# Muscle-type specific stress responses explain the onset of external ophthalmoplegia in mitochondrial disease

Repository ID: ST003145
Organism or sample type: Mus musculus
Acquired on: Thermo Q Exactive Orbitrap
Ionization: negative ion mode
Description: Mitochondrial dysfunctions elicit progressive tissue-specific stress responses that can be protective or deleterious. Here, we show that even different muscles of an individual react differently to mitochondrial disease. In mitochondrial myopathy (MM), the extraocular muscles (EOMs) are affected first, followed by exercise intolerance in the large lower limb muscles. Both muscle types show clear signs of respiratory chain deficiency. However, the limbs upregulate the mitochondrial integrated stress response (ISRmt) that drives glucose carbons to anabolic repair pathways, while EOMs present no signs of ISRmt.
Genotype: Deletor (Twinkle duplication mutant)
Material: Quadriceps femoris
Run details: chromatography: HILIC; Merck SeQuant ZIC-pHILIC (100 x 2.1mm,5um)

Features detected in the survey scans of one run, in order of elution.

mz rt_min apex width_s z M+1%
226.097 10.49 3.1e6 10 - -
372.153 10.49 2.0e6 9 - -
264.059 10.49 3.6e5 15 - -
101.061 10.49 2.6e5 23 - -
532.183 10.49 2.6e5 13 - -
214.049 10.51 2.6e6 12 - -
181.110 10.51 1.8e6 13 - -
154.062 10.51 1.8e6 14 - -
489.162 10.51 1.7e6 10 - -
102.057 10.51 7.3e5 12 - -
440.155 10.51 5.8e5 8 - -
110.072 10.51 5.2e5 10 - -
56.276 10.51 3.0e5 8 - -
175.061 10.55 5.8e5 17 - -
80.965 10.62 6.8e5 48 - -
59.025 10.62 5.9e5 27 - -
72.009 10.64 5.6e5 10 - -
343.125 10.64 5.0e5 8 - -
104.036 10.66 8.0e6 7 - -
166.054 10.66 6.0e5 9 - -
160.062 10.66 5.2e5 9 - -
567.216 10.66 2.8e5 6 - -
130.051 10.70 1.1e6 8 - -
169.986 10.70 4.9e5 9 - -
173.009 10.70 3.9e5 8 - -
73.030 10.72 5.8e5 17 - -
131.035 10.74 2.0e6 9 - -
474.147 10.74 1.6e6 7 - -
117.020 10.74 1.5e6 9 - -
558.066 10.74 3.9e5 7 - -
114.056 10.74 2.6e5 15 - -
487.100 10.76 1.5e6 9 - -
209.030 10.76 8.5e5 20 - -
115.004 10.76 5.0e5 6 - -
145.014 10.76 2.2e5 10 - -
94.981 10.78 1.3e6 79 - -
114.020 10.78 2.8e5 7 - -
191.020 10.80 2.7e6 13 - -
216.099 10.80 1.4e6 9 - -
158.952 10.80 4.0e5 7 - -
165.041 10.80 3.6e5 13 - -
291.012 10.80 2.8e5 6 - -
113.025 10.80 2.6e5 19 - -
131.083 10.82 4.5e6 9 1 6
423.091 10.82 3.2e6 9 1 13
162.957 10.82 2.8e6 8 - -
89.023 10.82 1.5e6 12 - -
224.024 10.82 1.0e6 8 - -
256.071 10.82 9.1e5 7 - -
505.073 10.82 5.2e5 7 - -
101.061 10.82 3.4e5 13 - -
171.007 10.84 4.3e6 9 - -
310.994 10.84 6.4e5 7 - -
252.988 10.84 3.2e5 7 - -
78.959 10.86 1.4e6 9 - -
71.014 10.86 5.0e5 34 - -
516.204 10.86 4.3e5 12 - -
135.066 10.86 4.2e5 52 - -
571.129 10.88 6.5e5 11 - -
300.049 10.88 4.8e5 12 - -
115.040 10.88 4.1e5 25 - -
161.046 10.90 6.4e6 19 - -
281.088 10.90 7.7e5 25 - -
357.104 10.90 4.8e5 14 - -
59.997 10.90 3.4e5 14 - -
343.114 10.90 3.2e5 15 - -
323.029 10.91 7.6e6 11 1 11
313.045 10.91 2.1e6 11 - -
221.067 10.91 1.6e6 21 1 21
405.011 10.91 7.7e5 8 - -
211.002 10.91 5.8e5 7 - -
61.031 10.91 4.8e5 15 - -
60.930 10.91 3.9e5 76 - -
229.018 10.91 3.1e5 8 - -
613.142 10.91 3.0e5 8 - -
179.056 10.93 2.7e6 19 - -
606.075 10.93 1.2e6 11 - -
203.068 10.93 3.2e5 9 - -
166.029 10.95 1.2e6 11 - -
263.077 10.95 5.5e5 19 - -
162.049 10.95 4.5e5 21 - -
341.109 10.97 7.2e6 20 1 15
683.229 10.97 6.9e5 11 - -
101.025 10.99 1.3e6 26 - -
143.035 10.99 5.7e5 23 - -
154.062 11.01 1.2e6 15 - -
134.047 11.01 4.7e5 16 - -
103.041 11.05 3.8e5 29 - -
233.078 11.05 3.8e5 8 - -
101.061 11.05 3.5e5 14 - -
129.020 11.07 2.2e6 9 - -
689.160 11.07 1.8e6 8 1 25
89.002 11.07 4.6e5 106 - -
61.006 11.09 7.2e6 12 - -
78.959 11.09 1.1e6 5 - -
73.030 11.09 8.0e5 9 - -
384.996 11.09 4.7e5 16 - -
228.028 11.11 4.8e5 26 - -
426.023 11.13 2.3e6 16 - -
135.031 11.13 2.0e6 5 - -
